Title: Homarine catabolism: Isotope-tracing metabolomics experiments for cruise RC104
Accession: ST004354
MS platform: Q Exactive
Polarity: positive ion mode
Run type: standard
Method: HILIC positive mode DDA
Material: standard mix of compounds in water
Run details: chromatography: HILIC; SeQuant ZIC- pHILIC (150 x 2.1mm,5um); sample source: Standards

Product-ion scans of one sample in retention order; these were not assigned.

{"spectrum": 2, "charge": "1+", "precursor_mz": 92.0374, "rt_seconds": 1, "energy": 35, "peaks": [[52.019, 100], [65.027, 18], [66.022, 6], [92.037, 7]]}

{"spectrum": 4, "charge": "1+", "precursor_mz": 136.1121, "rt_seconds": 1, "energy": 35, "peaks": [[121.089, 2], [136.112, 100]]}

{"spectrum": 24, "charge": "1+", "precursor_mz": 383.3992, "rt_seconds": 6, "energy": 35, "peaks": [[58.909, 12], [69.071, 18], [128.954, 68], [145.086, 15], [159.936, 14], [168.118, 13], [193.134, 100], [201.147, 16], [218.815, 14], [226.912, 21], [257.221, 16], [313.176, 34], [341.021, 16]]}

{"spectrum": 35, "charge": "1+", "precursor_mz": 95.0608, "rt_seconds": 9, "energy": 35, "peaks": [[53.998, 7], [54.035, 16], [67.055, 11], [68.050, 11], [72.029, 10], [77.078, 4], [77.917, 3], [77.992, 6], [95.061, 100]]}

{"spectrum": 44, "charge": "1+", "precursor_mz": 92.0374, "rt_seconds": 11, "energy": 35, "peaks": [[52.019, 100], [65.027, 21], [68.980, 6], [69.015, 7], [69.101, 6], [92.037, 12]]}

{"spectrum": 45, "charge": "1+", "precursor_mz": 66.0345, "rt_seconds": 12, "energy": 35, "peaks": [[51.453, 2], [60.926, 2], [63.283, 2], [66.035, 100]]}

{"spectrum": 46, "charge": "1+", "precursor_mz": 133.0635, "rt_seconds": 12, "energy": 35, "peaks": [[72.081, 73], [88.022, 67], [94.038, 63], [105.070, 100], [133.064, 90]]}

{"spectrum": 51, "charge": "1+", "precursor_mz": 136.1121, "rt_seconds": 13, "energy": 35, "peaks": [[121.089, 2], [136.112, 100]]}

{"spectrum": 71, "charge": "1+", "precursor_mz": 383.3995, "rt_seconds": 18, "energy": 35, "peaks": [[61.949, 11], [128.954, 56], [165.139, 14], [181.879, 12], [188.957, 15], [193.134, 100], [196.169, 12], [210.186, 12], [313.176, 34], [316.321, 16], [320.090, 13], [365.208, 21]]}

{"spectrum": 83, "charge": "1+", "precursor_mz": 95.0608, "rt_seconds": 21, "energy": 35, "peaks": [[53.998, 10], [54.035, 17], [67.055, 6], [68.050, 9], [72.029, 11], [77.906, 4], [77.992, 4], [81.894, 4], [95.061, 100]]}

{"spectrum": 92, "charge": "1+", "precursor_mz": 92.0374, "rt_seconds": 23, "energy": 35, "peaks": [[52.019, 100], [62.937, 8], [65.027, 22], [69.081, 7], [84.891, 8], [92.037, 16]]}

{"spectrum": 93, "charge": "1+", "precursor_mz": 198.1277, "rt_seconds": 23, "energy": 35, "peaks": [[65.892, 2], [69.070, 3], [83.086, 3], [94.045, 2], [96.091, 2], [97.101, 2], [152.107, 5], [152.143, 2], [154.134, 3], [163.148, 2], [198.128, 100]]}

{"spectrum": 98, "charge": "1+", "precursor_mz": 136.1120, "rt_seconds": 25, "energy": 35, "peaks": [[121.089, 2], [136.112, 100]]}

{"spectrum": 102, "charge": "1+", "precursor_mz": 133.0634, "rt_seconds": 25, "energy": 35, "peaks": [[60.911, 56], [72.081, 100], [88.022, 60], [105.070, 78], [133.064, 49]]}

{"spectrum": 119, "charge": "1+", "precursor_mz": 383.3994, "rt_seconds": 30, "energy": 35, "peaks": [[62.983, 22], [65.986, 15], [83.086, 18], [128.954, 100], [191.057, 13], [193.134, 85], [213.196, 18], [219.243, 69], [313.176, 36]]}

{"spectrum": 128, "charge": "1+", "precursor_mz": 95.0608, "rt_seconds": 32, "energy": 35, "peaks": [[53.998, 11], [54.035, 16], [67.055, 12], [68.050, 13], [72.029, 14], [77.993, 6], [95.061, 100]]}

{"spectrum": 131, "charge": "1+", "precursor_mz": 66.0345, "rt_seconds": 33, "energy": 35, "peaks": [[53.531, 2], [54.974, 2], [58.214, 2], [66.035, 100]]}

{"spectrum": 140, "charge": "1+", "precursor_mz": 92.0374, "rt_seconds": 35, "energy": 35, "peaks": [[52.019, 100], [61.038, 6], [65.027, 16], [72.065, 7], [92.038, 12]]}

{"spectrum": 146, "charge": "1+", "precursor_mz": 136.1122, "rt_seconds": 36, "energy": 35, "peaks": [[121.089, 2], [136.112, 100]]}

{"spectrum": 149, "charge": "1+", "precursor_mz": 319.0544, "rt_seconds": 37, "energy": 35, "peaks": [[50.002, 3], [51.979, 3], [67.055, 4], [76.908, 4], [78.021, 4], [78.101, 3], [81.070, 5], [112.074, 7], [128.954, 16], [144.993, 36], [198.939, 4], [214.082, 58], [215.241, 5], [234.077, 100], [274.701, 4], [302.000, 8]]}

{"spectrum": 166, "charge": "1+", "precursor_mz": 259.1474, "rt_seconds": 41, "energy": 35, "peaks": [[57.071, 22], [77.880, 15], [79.009, 11], [102.891, 15], [161.133, 17], [200.052, 17], [213.164, 15], [215.168, 100], [215.181, 69], [217.159, 57], [231.078, 15], [231.174, 28]]}

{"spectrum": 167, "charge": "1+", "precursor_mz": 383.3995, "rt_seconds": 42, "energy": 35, "peaks": [[62.966, 13], [62.968, 15], [128.954, 56], [161.004, 14], [193.134, 100], [215.897, 14], [219.024, 55], [222.005, 15], [304.963, 14], [313.177, 38], [365.208, 17]]}

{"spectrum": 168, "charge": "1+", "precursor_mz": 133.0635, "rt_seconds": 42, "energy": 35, "peaks": [[63.032, 73], [67.081, 65], [72.082, 77], [88.022, 100]]}

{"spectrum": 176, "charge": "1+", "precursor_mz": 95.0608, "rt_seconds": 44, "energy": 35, "peaks": [[53.998, 4], [54.035, 20], [67.055, 10], [68.050, 9], [74.947, 4], [95.061, 100]]}

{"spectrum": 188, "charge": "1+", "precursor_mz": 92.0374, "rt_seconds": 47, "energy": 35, "peaks": [[52.019, 100], [65.027, 18], [66.022, 6], [69.061, 5], [69.079, 5], [71.941, 7], [72.034, 7], [75.033, 6], [92.038, 11]]}

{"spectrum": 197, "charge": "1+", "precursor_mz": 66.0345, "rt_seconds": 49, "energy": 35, "peaks": [[50.639, 2], [55.984, 3], [66.035, 100]]}

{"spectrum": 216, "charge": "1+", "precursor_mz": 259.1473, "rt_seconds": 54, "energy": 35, "peaks": [[57.071, 76], [92.009, 31], [129.864, 27], [130.087, 49], [133.102, 41], [150.976, 28], [151.063, 33], [161.096, 54], [167.926, 26], [175.112, 54], [189.164, 30], [195.108, 28], [213.164, 31], [217.159, 100], [226.948, 34], [231.175, 49], [237.174, 31]]}

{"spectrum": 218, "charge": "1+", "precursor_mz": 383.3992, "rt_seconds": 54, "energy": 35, "peaks": [[68.908, 6], [68.936, 5], [68.995, 6], [88.089, 6], [128.954, 33], [165.139, 8], [193.134, 46], [214.156, 100], [264.874, 6], [270.258, 6], [277.851, 5], [301.976, 14], [313.176, 16], [365.209, 7], [371.254, 6]]}

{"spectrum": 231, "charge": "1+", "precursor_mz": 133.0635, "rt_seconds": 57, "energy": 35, "peaks": [[63.074, 55], [72.082, 100], [88.022, 64], [88.908, 47], [109.948, 50]]}

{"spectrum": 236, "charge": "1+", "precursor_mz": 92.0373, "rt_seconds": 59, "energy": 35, "peaks": [[52.019, 100], [65.027, 19], [71.964, 9], [92.038, 19]]}

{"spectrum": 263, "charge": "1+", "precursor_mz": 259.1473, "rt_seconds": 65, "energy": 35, "peaks": [[57.071, 53], [133.101, 80], [134.168, 29], [141.891, 31], [147.117, 35], [161.096, 40], [189.127, 37], [211.053, 40], [217.158, 68], [219.113, 100], [231.174, 89]]}

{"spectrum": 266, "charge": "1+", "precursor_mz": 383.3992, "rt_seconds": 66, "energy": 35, "peaks": [[55.055, 14], [77.973, 15], [121.029, 31], [128.954, 80], [148.190, 15], [151.038, 13], [165.138, 14], [193.134, 100], [213.197, 18], [217.831, 91], [244.112, 14], [301.975, 14], [313.176, 43], [365.207, 16], [377.315, 14]]}

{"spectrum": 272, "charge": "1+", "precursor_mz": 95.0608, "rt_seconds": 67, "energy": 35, "peaks": [[53.998, 11], [54.035, 20], [67.055, 10], [68.050, 16], [71.030, 5], [72.028, 10], [78.001, 4], [95.061, 100]]}

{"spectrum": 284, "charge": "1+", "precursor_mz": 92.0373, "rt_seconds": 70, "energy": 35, "peaks": [[52.019, 100], [54.002, 6], [65.027, 16], [68.899, 5], [68.943, 6], [68.975, 7], [92.037, 14]]}

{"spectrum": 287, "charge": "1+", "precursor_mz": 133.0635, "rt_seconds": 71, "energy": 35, "peaks": [[66.900, 66], [76.987, 76], [120.834, 76], [133.064, 100]]}

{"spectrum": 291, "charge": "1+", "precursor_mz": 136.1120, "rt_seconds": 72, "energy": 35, "peaks": [[121.089, 2], [136.112, 100]]}

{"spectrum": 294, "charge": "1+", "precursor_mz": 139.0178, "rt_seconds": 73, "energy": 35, "peaks": [[56.966, 100], [59.972, 29], [96.081, 33], [111.056, 38], [111.092, 34], [111.972, 32], [121.040, 72]]}

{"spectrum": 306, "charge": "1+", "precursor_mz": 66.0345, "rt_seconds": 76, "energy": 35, "peaks": [[51.986, 2], [66.035, 100]]}

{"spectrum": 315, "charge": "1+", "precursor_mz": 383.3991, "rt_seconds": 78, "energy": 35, "peaks": [[52.908, 13], [55.047, 15], [56.897, 17], [81.029, 16], [82.985, 17], [121.029, 28], [128.954, 71], [145.086, 23], [193.134, 100], [196.170, 28], [205.843, 21], [217.824, 62], [217.837, 38], [280.176, 16], [313.175, 40], [365.208, 25]]}

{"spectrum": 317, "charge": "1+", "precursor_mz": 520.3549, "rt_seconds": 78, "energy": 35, "peaks": [[57.071, 27], [59.036, 18], [183.132, 22], [205.843, 19], [217.925, 66], [217.938, 39], [233.296, 20], [251.046, 100], [307.109, 78], [363.172, 88], [419.235, 80], [475.298, 87]]}

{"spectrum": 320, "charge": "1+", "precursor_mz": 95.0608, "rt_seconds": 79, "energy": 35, "peaks": [[53.998, 9], [54.035, 21], [64.017, 4], [65.896, 4], [67.055, 11], [68.050, 11], [72.029, 17], [95.061, 100]]}

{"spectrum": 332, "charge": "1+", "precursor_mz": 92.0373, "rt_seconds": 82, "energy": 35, "peaks": [[52.019, 100], [65.027, 13], [75.971, 9], [92.038, 13]]}

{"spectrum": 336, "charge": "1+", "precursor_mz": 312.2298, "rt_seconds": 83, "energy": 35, "peaks": [[74.001, 14], [78.896, 13], [78.956, 31], [98.985, 100], [104.142, 12], [128.954, 21], [135.943, 14], [226.992, 15], [267.998, 22], [292.944, 15]]}

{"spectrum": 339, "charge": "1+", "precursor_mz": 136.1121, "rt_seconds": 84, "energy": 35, "peaks": [[121.089, 2], [136.112, 100]]}

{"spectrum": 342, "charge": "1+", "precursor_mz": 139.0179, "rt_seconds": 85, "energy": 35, "peaks": [[56.966, 100], [58.009, 26], [111.056, 32], [121.040, 38], [135.904, 24]]}

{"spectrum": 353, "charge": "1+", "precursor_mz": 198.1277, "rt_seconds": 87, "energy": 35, "peaks": [[69.071, 3], [72.907, 2], [73.093, 2], [75.020, 2], [81.070, 3], [81.099, 2], [83.086, 4], [95.061, 4], [98.077, 2], [109.102, 3], [145.909, 2], [166.178, 2], [180.102, 4], [181.097, 3], [181.105, 2], [198.128, 100]]}

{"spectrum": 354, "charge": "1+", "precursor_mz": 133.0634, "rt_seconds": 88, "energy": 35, "peaks": [[50.987, 62], [54.926, 66], [72.082, 79], [105.071, 85], [133.064, 100]]}

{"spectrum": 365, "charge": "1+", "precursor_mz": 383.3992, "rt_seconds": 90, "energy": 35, "peaks": [[50.012, 14], [50.998, 13], [52.065, 14], [70.010, 17], [121.029, 18], [128.954, 79], [162.172, 17], [173.109, 14], [188.015, 17], [193.134, 85], [217.833, 100], [313.176, 24], [365.205, 29]]}

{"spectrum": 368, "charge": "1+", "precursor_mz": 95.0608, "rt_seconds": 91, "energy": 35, "peaks": [[52.053, 4], [53.998, 9], [54.035, 18], [67.055, 6], [68.050, 12], [72.029, 8], [74.997, 4], [95.061, 100]]}

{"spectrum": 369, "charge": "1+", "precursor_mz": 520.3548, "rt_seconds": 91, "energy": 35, "peaks": [[74.091, 16], [80.962, 20], [112.918, 19], [147.166, 21], [169.816, 19], [217.922, 71], [217.935, 42], [251.047, 100], [301.978, 23], [307.110, 69], [311.185, 19], [363.172, 79], [410.769, 25], [419.235, 62], [422.326, 21], [426.334, 21], [475.298, 81], [512.775, 20]]}

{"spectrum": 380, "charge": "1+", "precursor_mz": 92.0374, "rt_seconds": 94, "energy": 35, "peaks": [[52.019, 100], [60.922, 7], [65.027, 17], [66.022, 13], [92.038, 17]]}

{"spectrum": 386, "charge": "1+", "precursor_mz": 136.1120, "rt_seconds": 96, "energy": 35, "peaks": [[121.089, 2], [136.112, 100]]}

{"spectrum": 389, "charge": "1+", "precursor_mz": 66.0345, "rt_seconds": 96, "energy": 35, "peaks": [[65.543, 3], [66.035, 100]]}

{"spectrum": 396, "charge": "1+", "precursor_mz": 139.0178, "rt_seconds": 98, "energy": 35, "peaks": [[56.966, 100], [58.014, 38], [87.866, 38], [111.056, 67], [111.092, 43], [121.040, 55]]}

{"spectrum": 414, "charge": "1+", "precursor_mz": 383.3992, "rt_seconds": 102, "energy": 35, "peaks": [[81.070, 21], [92.987, 17], [102.941, 15], [128.954, 93], [145.812, 16], [186.042, 17], [193.134, 100], [210.834, 20], [235.915, 19], [313.174, 31], [365.207, 31]]}

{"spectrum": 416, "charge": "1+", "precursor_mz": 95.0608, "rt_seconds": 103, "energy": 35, "peaks": [[51.956, 4], [53.998, 6], [54.035, 12], [55.055, 4], [55.938, 3], [67.055, 16], [68.050, 12], [72.029, 10], [95.061, 100]]}

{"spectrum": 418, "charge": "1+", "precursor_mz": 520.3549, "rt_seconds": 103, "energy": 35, "peaks": [[74.056, 18], [108.867, 19], [211.248, 20], [217.936, 75], [251.046, 100], [273.862, 22], [307.109, 88], [363.172, 79], [419.234, 76], [475.296, 59], [520.355, 27]]}

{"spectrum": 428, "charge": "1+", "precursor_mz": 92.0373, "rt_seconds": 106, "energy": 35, "peaks": [[52.019, 100], [52.998, 6], [65.027, 15], [66.022, 10], [78.037, 8], [78.054, 7], [92.037, 20]]}

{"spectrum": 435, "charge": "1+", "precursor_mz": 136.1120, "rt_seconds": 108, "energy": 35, "peaks": [[121.089, 2], [136.112, 100]]}

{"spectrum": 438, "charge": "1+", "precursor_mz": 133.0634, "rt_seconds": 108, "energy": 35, "peaks": [[54.952, 73], [72.081, 100], [81.962, 73], [133.064, 75]]}
